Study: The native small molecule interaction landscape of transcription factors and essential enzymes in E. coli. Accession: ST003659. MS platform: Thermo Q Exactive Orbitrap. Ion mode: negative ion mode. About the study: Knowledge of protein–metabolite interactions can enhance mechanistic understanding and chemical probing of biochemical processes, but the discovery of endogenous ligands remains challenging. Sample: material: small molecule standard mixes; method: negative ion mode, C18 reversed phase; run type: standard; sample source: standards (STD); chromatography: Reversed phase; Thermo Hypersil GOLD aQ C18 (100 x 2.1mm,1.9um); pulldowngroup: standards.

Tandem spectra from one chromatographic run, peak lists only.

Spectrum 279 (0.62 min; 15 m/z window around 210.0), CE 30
102.99: 5
134.96: 9
152.97: 13
162.95: 12
176.96: 10
180.96: 100
181.97: 18
182.96: 19
188.97: 13
208.96: 6

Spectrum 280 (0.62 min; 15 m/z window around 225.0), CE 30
102.99: 11
118.96: 11
130.98: 10
176.96: 18
178.93: 30
192.93: 12
196.94: 100
201.01: 17
204.95: 33
224.94: 11

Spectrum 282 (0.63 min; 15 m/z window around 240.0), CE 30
102.99: 75
104.98: 18
130.98: 99
158.98: 29
176.96: 21
188.97: 52
204.95: 42
216.97: 100
217.97: 29
218.97: 34

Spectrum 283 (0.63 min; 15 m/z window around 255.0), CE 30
102.99: 79
118.96: 32
130.98: 87
145.06: 65
146.96: 100
174.96: 64
176.96: 19
204.95: 45
220.93: 19
232.95: 88

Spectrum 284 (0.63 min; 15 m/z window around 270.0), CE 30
102.99: 20
118.96: 20
127.05: 26
130.98: 95
132.98: 16
145.06: 100
146.96: 59
158.98: 70
174.95: 40
248.92: 17

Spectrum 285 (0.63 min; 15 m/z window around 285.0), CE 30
102.99: 16
118.96: 14
130.98: 64
131.98: 8
132.98: 10
146.96: 100
158.98: 37
159.98: 6
160.98: 5
174.95: 92

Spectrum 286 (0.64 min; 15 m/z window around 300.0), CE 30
118.96: 15
146.96: 100
174.96: 64

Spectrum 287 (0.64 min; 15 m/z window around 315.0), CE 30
118.96: 18
146.96: 100
150.95: 34
174.95: 52
220.93: 22
236.91: 28
262.94: 26
264.94: 21
290.94: 33
294.95: 37

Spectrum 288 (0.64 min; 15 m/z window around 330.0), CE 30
146.96: 73
174.96: 40
176.96: 32
204.95: 37
250.93: 46
262.94: 38
278.92: 100
280.92: 65
294.95: 61
306.92: 74

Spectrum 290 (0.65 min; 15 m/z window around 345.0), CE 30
146.96: 61
180.97: 67
183.99: 45
220.93: 71
262.94: 58
266.93: 66
282.93: 52
290.94: 74
310.92: 100
318.93: 46

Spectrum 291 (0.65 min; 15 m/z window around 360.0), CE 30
125.02: 60
130.98: 34
146.96: 100
174.96: 62
204.95: 53
206.95: 75
264.90: 34
278.92: 94
306.91: 93
334.91: 73

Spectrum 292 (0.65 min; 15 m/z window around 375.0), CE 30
102.99: 51
118.96: 31
130.98: 78
146.96: 100
158.98: 36
174.96: 86
216.97: 57
232.95: 39
244.96: 32
294.90: 47
